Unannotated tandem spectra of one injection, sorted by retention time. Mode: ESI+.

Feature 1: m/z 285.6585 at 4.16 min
strong (>30%): 277.1620 273.0100 268.1402 267.8864 243.1393 228.9815 184.0737 176.1133 167.0470 154.9469
medium (5-30%): 268.2605 267.0616 216.9254 209.1900 198.9688 172.9554 171.0959 165.9819 158.9603 125.0056 118.9150 111.1164

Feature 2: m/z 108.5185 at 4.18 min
strong (>30%): 105.0132 97.9918 96.0087 88.0459
medium (5-30%): 87.0014

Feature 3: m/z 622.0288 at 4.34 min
strong (>30%): 622.0290
medium (5-30%): 620.3624 619.3829 619.3442 576.2778 573.3583 554.0677 540.0007 531.2155 493.2825 490.1212 435.8383 389.1900 381.1363 294.9458 293.2847 247.8927 210.9205 205.9546 125.0039 104.1093 99.9884

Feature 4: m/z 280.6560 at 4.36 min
strong (>30%): 258.0439 246.9777 242.2830 240.0967 228.9781 216.9641 205.9761 186.9832 184.9451 184.0751 180.9610 163.0159 120.9395 114.9958 107.0824 104.1093 88.0153 86.0960
medium (5-30%): 253.9657 162.9346 121.0970 112.9957

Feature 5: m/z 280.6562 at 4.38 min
strong (>30%): 267.9951 216.9849 184.0737 180.9587 169.0928 162.9533 158.0412 154.9478 130.0263 125.0014 112.9903 104.1108 87.0975 86.0956
medium (5-30%): 242.2884 212.1857 201.9703 184.0383 169.1755 136.9339 130.9986 118.9207

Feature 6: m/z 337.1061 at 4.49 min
strong (>30%): 337.1046
medium (5-30%): 335.2133 333.8761 331.2261 310.9865 295.2002 291.0145 281.2647 277.1779 265.0037 264.9334 262.8741 222.9331 189.1332 174.9746 164.1164 159.1203 150.9049

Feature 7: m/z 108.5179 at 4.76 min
strong (>30%): 105.0111 98.1105 98.0109 77.9984

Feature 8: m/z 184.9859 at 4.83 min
strong (>30%): 184.9857 179.9824 161.9717 143.9581 117.9785
medium (5-30%): 182.1225 181.9803 181.9539 181.1246 181.0190 180.0213 179.1348 166.9809 163.9667 163.9369 163.1100 162.9696 160.9942 160.9720 145.0009 144.9186 143.9969

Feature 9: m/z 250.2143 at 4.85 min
strong (>30%): 250.2148
medium (5-30%): 239.0477 227.0359 219.1156 202.9625 192.9806 183.0217 157.9916 99.9878 82.9510
weak (<5%): 247.1222 245.8692 216.9522 195.1038

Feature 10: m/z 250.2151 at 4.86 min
strong (>30%): 250.2142
medium (5-30%): 238.0830 235.2002 226.8991 210.9689 205.0036 192.1039 190.9832 188.8666 168.9716 134.9970 79.0192

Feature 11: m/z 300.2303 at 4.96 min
strong (>30%): 300.2298
medium (5-30%): 287.1880 279.0243 273.0788 270.3299 263.0088 240.0988 232.9749 228.9777 225.1456 216.0922 210.9660 202.9479 184.0729 184.0541 174.9306 169.1231 154.9439 153.0252 99.9863

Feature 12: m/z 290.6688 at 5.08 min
strong (>30%): 286.9709 273.1343 260.1198 258.0294 256.0064 244.0240 240.0962 211.9665 210.9689 200.9487 194.9567 184.0703 178.9466 174.9834 173.0114 171.0108 158.0419 81.0689
medium (5-30%): 154.9408

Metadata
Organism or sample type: Mus musculus
Instrument: Bruker impact HD (Q-TOF)
Preparation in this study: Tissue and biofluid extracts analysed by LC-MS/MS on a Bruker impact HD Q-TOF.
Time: embryonic day 17.5
Treatment: saline (vehicle control)
Material: serum
Study: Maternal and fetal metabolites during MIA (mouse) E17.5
